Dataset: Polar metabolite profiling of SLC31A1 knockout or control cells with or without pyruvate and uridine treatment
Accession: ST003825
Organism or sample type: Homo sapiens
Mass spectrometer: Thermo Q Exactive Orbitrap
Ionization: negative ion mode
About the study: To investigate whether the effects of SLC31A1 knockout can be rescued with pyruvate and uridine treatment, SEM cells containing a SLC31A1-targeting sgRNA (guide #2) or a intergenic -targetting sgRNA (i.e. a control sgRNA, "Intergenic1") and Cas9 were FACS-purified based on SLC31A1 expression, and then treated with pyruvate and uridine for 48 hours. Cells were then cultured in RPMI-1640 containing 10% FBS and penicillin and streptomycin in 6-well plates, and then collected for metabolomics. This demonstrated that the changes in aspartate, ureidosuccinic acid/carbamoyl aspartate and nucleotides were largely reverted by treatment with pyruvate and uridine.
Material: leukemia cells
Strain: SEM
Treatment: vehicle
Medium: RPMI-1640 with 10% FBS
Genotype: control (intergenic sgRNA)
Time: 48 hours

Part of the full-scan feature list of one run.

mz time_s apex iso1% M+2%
513.091 701 5.2e5 23 -
217.036 701 4.9e5 - -
293.052 701 4.4e5 - -
425.095 701 4.2e5 - -
320.063 701 1.6e5 9 -
215.978 701 1.3e5 - -
216.909 701 1.2e5 - -
357.047 701 9.3e4 - -
261.073 701 9.3e4 - -
328.980 701 8.5e4 - -
185.112 701 8.3e4 - -
304.982 701 7.9e4 - -
157.014 701 7.6e4 - -
177.041 701 7.5e4 - -
124.017 703 5.2e5 - -
125.024 703 3.2e5 - -
153.990 703 2.4e5 - -
231.015 703 2.3e5 - -
100.988 703 2.2e5 - -
143.108 703 1.8e5 - -
137.036 703 1.7e5 - -
312.008 703 1.5e5 - -
512.095 703 1.2e5 - -
118.942 703 9.6e4 - -
306.998 703 8.6e4 - -
172.025 703 8.5e4 - -
98.956 703 8.4e4 - -
114.056 703 7.9e4 - -
129.056 703 7.5e4 - -
128.035 704 1.2e6 - -
308.979 704 3.9e5 9 -
365.037 704 2.8e5 - -
211.002 704 1.5e5 - -
351.038 706 7.3e5 13 -
313.004 706 7.1e5 7 -
123.009 706 2.4e5 - -
155.018 706 2.0e5 - -
347.026 706 1.9e5 - -
362.085 706 1.8e5 - -
511.075 706 1.5e5 - -
504.931 706 1.4e5 14 13
251.962 706 1.2e5 - -
459.079 706 1.2e5 26 -
153.945 706 1.2e5 - -
172.958 706 1.1e5 - -
539.984 706 8.2e4 - -
115.040 706 8.0e4 - -
482.962 707 3.5e5 - -
318.047 707 2.4e5 - -
350.042 707 2.0e5 - -
123.994 707 1.5e5 - -
448.078 707 1.1e5 - -
338.045 707 8.5e4 - -
108.004 709 1.4e6 - -
154.047 709 2.1e5 - -
237.025 709 1.4e5 - -
199.008 709 1.2e5 - -
199.171 709 1.2e5 - -
347.062 709 1.2e5 - -
463.987 709 1.1e5 - -
197.976 710 1.2e6 - -
244.046 710 4.8e5 - -
197.973 710 4.2e5 - -
449.076 710 2.5e5 41 -
233.030 710 2.3e5 - -
444.022 710 1.0e5 - -
413.095 710 8.2e4 - -
322.981 710 7.8e4 - -
483.079 712 7.9e4 - -
136.994 712 1.4e6 - -
198.986 712 1.1e6 - -
135.986 712 9.3e5 - -
110.991 712 8.7e5 - -
125.007 712 8.1e5 - -
108.992 712 7.1e5 - -
198.063 712 5.5e5 - -
212.990 712 3.8e5 - -
139.994 712 3.2e5 - -
138.986 712 3.0e5 - -
391.033 712 2.7e5 - -
164.018 712 2.1e5 - -
198.017 712 2.1e5 - -
161.036 712 1.9e5 - -
351.058 712 1.9e5 35 -
78.959 712 1.8e5 - -
134.047 712 1.7e5 - -
503.982 712 1.7e5 - -
390.982 712 1.5e5 - -
471.100 712 1.5e5 - -
167.989 712 1.4e5 - -
495.081 712 1.2e5 - -
418.964 712 1.1e5 - -
126.986 712 1.1e5 - -
625.111 712 1.1e5 - -
107.995 712 1.0e5 - -
94.995 712 1.0e5 - -
310.989 712 9.7e4 - -
290.968 712 9.6e4 - -
593.101 712 8.9e4 - -
107.991 713 3.2e5 - -
98.490 713 2.8e5 - -
168.984 713 2.7e5 - -
583.117 713 1.7e5 - -
294.994 713 1.7e5 - -
300.036 713 1.2e5 - -
153.982 713 1.0e5 - -
245.050 713 8.7e4 - -
139.004 713 8.6e4 - -
447.079 713 8.5e4 - -
422.066 715 8.4e4 - -
151.994 715 1.1e6 - -
207.015 715 1.1e6 - -
153.991 715 8.4e5 - -
197.913 715 6.7e5 - -
153.946 715 4.1e5 - -
88.004 715 4.0e5 - -
219.969 715 2.6e5 - -
96.004 715 2.4e5 - -
109.007 715 2.0e5 - -
419.085 715 1.2e5 - -
226.018 716 6.6e5 - -
421.063 716 4.8e5 - -
198.059 716 3.0e5 - -
156.004 716 1.4e5 - -
309.965 716 1.1e5 - -
168.012 716 7.8e4 - -
197.994 718 1.3e6 - -
338.989 718 8.7e5 10 6
359.026 718 4.8e5 - -
321.047 718 4.0e5 - -
182.994 718 1.6e5 - -
229.959 718 1.4e5 - -
110.000 718 1.3e5 - -
130.051 718 1.3e5 - -
507.101 718 1.2e5 - -
229.036 718 8.9e4 - -
190.036 718 8.4e4 - -
236.998 720 1.8e5 - -
112.999 720 1.1e5 - -
344.978 720 9.6e4 - -
453.089 721 7.1e5 20 -
247.010 721 4.9e5 - -
364.041 721 4.5e5 20 -
604.071 721 1.7e5 17 -
265.020 721 1.6e5 - -
177.030 721 1.3e5 - -
210.973 721 1.3e5 - -
197.959 721 1.2e5 - -
458.903 721 1.2e5 - -
136.033 721 1.1e5 - -
153.019 721 1.1e5 - -
201.041 721 9.4e4 - -
99.020 721 9.1e4 - -
360.030 721 8.3e4 - -
235.027 721 7.9e4 - -
647.087 721 7.8e4 - -
257.982 722 2.3e5 - -
362.042 723 9.3e5 - -
87.009 723 5.5e5 - -
154.004 723 5.1e5 - -
185.009 723 1.4e5 - -
187.025 723 1.1e5 - -
171.030 723 1.0e5 - -
274.057 723 9.2e4 - -
516.966 723 9.2e4 - -
243.015 723 8.1e4 - -
337.059 724 1.6e5 - -
469.084 724 2.3e5 22 -
153.946 724 1.7e5 - -
111.020 724 1.5e5 - -
449.094 724 1.1e5 - -
140.035 724 8.3e4 - -
281.015 724 7.4e4 - -
335.062 726 4.4e5 13 -
98.967 726 2.1e5 - -
263.041 726 2.0e5 15 -
189.021 726 1.7e5 - -
481.977 726 1.3e5 - -
319.049 726 1.3e5 - -
493.063 726 1.2e5 - -
357.047 726 1.1e5 - -
491.105 726 9.9e4 - -
497.079 726 8.4e4 - -
539.126 726 7.6e4 - -
485.023 727 1.0e5 17 -
369.000 727 9.6e4 - -
174.013 727 8.3e4 - -
212.003 729 4.3e5 - -
289.057 729 7.8e4 - -
227.202 729 7.3e4 - -
251.470 730 8.1e4 - -
461.058 730 9.7e5 17 -
291.036 730 3.0e5 13 -
237.025 730 2.3e5 - -
304.079 730 2.0e5 6 -
287.041 730 1.9e5 - -
559.098 730 1.5e5 - -
219.051 730 1.1e5 - -
121.041 730 9.2e4 - -
130.999 730 8.3e4 - -
315.036 730 7.7e4 - -
241.036 730 7.7e4 - -
177.041 730 7.6e4 - -
247.046 731 1.1e5 - -
535.094 731 7.8e4 - -
89.024 732 6.9e5 - -
257.031 732 3.6e5 12 -
420.048 732 1.2e5 - -
288.036 732 1.0e5 - -
171.103 732 9.5e4 - -
379.053 732 8.5e4 - -
80.965 733 9.6e5 - -
339.058 733 8.0e5 13 -
259.046 733 5.6e5 - -
421.044 733 3.2e5 19 -
71.014 733 1.8e5 - -
171.139 733 1.1e5 - -
385.063 733 9.3e4 - -
193.035 733 8.9e4 - -
487.073 733 8.3e4 - -
257.982 735 3.7e5 - -
364.992 735 3.3e5 - -
267.072 735 2.5e5 7 -
259.985 735 8.1e4 - -
396.971 735 7.6e4 - -
307.031 736 4.9e5 - -
185.987 736 1.8e5 - -
251.041 736 8.2e4 - -
198.062 736 7.9e4 - -
257.982 738 1.9e5 - -
345.047 738 9.4e4 - -
377.053 738 7.6e4 - -
378.049 739 2.8e5 - -
431.048 739 1.9e5 25 -
153.990 739 1.4e5 - -
154.004 739 1.4e5 - -
565.106 739 1.1e5 24 -
153.991 739 1.1e5 - -
599.112 739 9.6e4 29 -
449.058 741 2.2e5 - -
533.079 741 1.4e5 42 -
148.033 741 7.3e4 - -
383.047 743 2.4e5 26 -
197.978 743 1.3e5 - -
80.965 744 7.8e5 - -
371.026 744 2.3e5 - -
141.019 744 2.1e5 - -
403.053 744 1.4e5 - -
341.016 744 1.2e5 21 -
317.052 744 9.9e4 - -
356.027 744 9.2e4 - -
451.074 746 3.3e5 - -
249.025 746 1.8e5 14 -
97.029 746 7.5e4 - -
112.988 747 2.4e5 - -
216.015 749 1.3e6 8 -
172.025 749 4.8e5 - -
312.037 749 4.6e5 - -
391.053 749 1.4e5 - -
463.075 749 8.7e4 25 -
364.992 750 1.0e6 16 -
362.994 750 9.6e5 - -
275.013 750 7.9e5 - -
426.938 750 7.3e5 - -
259.985 750 4.1e5 - -
276.987 750 1.8e5 - -
229.987 750 1.6e5 - -
260.993 750 1.6e5 - -
245.016 750 1.3e5 - -
229.959 750 1.1e5 - -
350.976 750 1.1e5 - -
392.050 750 1.0e5 - -
228.013 750 9.4e4 - -
398.960 750 8.2e4 - -
80.965 750 8.3e5 - -
138.986 750 1.3e5 - -
76.970 752 4.2e5 - -
426.058 752 2.0e5 - -
427.054 753 6.1e5 17 -
261.025 753 4.3e5 11 -
381.032 753 1.6e5 - -
361.042 755 5.6e5 - -
229.977 755 2.9e5 - -
387.058 755 2.1e5 26 -
339.046 755 1.2e5 - -
153.991 755 1.0e5 - -
309.047 756 1.6e5 - -
391.033 758 1.0e5 - -
353.037 758 2.8e5 - -
112.988 758 2.7e5 - -
154.003 758 8.5e4 - -
515.090 761 2.9e5 20 -
477.069 761 8.4e4 - -
409.044 761 3.5e5 14 -
579.028 761 1.8e5 17 -
285.026 761 1.5e5 14 -
567.123 761 8.9e4 - -
408.047 762 9.5e4 - -
123.999 763 6.3e5 - -
187.966 763 4.4e5 - -
369.009 763 1.2e5 21 -
154.003 763 8.5e4 - -
166.999 763 8.0e4 - -
231.051 764 1.3e5 - -
245.030 766 3.6e5 12 -
143.976 766 2.0e5 - -
231.015 767 6.9e5 10 -
405.068 767 1.5e5 - -
159.030 767 6.6e5 6 -
345.059 767 1.0e5 - -
162.894 767 9.0e4 - -
187.025 769 3.3e5 - -
303.036 769 2.9e5 - -
71.014 769 1.8e5 - -
493.063 769 1.1e5 - -
581.101 769 9.9e4 30 -
153.991 769 7.9e4 - -
215.997 769 7.4e4 - -
169.014 770 6.8e5 8 -
189.041 770 1.1e5 - -
157.014 772 2.6e5 - -
397.043 772 1.3e5 - -
139.004 772 1.2e5 - -
477.090 772 8.5e4 - -
80.965 773 9.0e5 - -
349.042 775 2.4e5 - -
379.033 775 2.1e5 - -
537.106 775 1.4e5 - -
219.015 775 2.6e5 - -
297.047 775 1.1e5 - -
101.024 776 9.1e5 - -
73.029 776 1.8e5 - -
379.016 776 9.4e4 9 -
210.986 778 1.3e5 - -
257.982 780 3.4e5 - -
362.993 780 1.0e5 - -
259.985 780 9.2e4 - -
426.937 780 8.8e4 - -
124.988 780 7.6e4 - -
659.094 782 1.3e5 35 -
99.009 783 6.1e5 - -
307.031 783 4.7e5 12 -
365.037 783 1.4e5 16 -
185.112 783 8.4e4 - -
317.016 783 8.1e4 - -
117.019 784 5.3e5 - -
72.993 784 9.7e4 - -
145.051 784 7.8e4 - -
293.052 785 1.0e5 - -
140.983 786 1.4e5 - -
370.956 787 1.0e5 - -
292.978 787 1.4e5 - -
367.053 789 2.5e5 14 -
199.171 790 9.4e4 - -
265.020 795 8.4e4 - -
373.042 795 2.9e5 16 -
387.058 795 2.0e5 24 -
467.070 795 9.6e4 - -
419.047 796 4.6e5 17 -
319.031 797 5.2e5 - -
343.031 797 1.1e5 - -
487.073 798 9.7e4 - -
134.047 798 9.5e4 - -
289.020 799 3.6e5 12 -
364.027 799 9.9e4 - -
635.094 799 7.3e4 - -
342.045 800 5.0e5 14 2
216.052 800 2.8e5 - -
159.528 800 2.1e5 - -
533.079 800 1.2e5 - -
345.059 800 1.1e5 16 -
172.062 800 9.7e4 - -
663.117 801 1.2e5 31 20
284.041 801 8.5e4 - -
240.052 801 7.6e5 12 -
437.058 801 2.0e5 18 -
355.052 801 1.2e5 - -
146.046 801 1.2e5 - -
424.036 801 8.4e4 - -
209.009 801 7.3e4 - -
335.063 804 1.3e5 14 -
275.041 804 1.5e6 13 2
105.019 804 6.8e5 - -
197.010 804 3.0e5 10 -
435.079 804 2.4e5 - -
286.021 804 9.2e4 - -
433.063 805 1.9e5 - -
331.031 806 4.0e5 - -
227.020 806 2.4e5 12 -
479.069 806 2.1e5 - -
445.063 806 9.3e4 - -
424.054 807 8.2e4 - -
80.965 810 7.3e5 - -
273.025 810 2.3e5 11 -
259.010 815 2.2e5 - -
285.026 818 1.9e5 12 -
153.113 818 7.5e4 - -
393.032 820 1.3e5 15 -
112.988 823 1.9e5 - -
80.965 826 6.9e5 - -
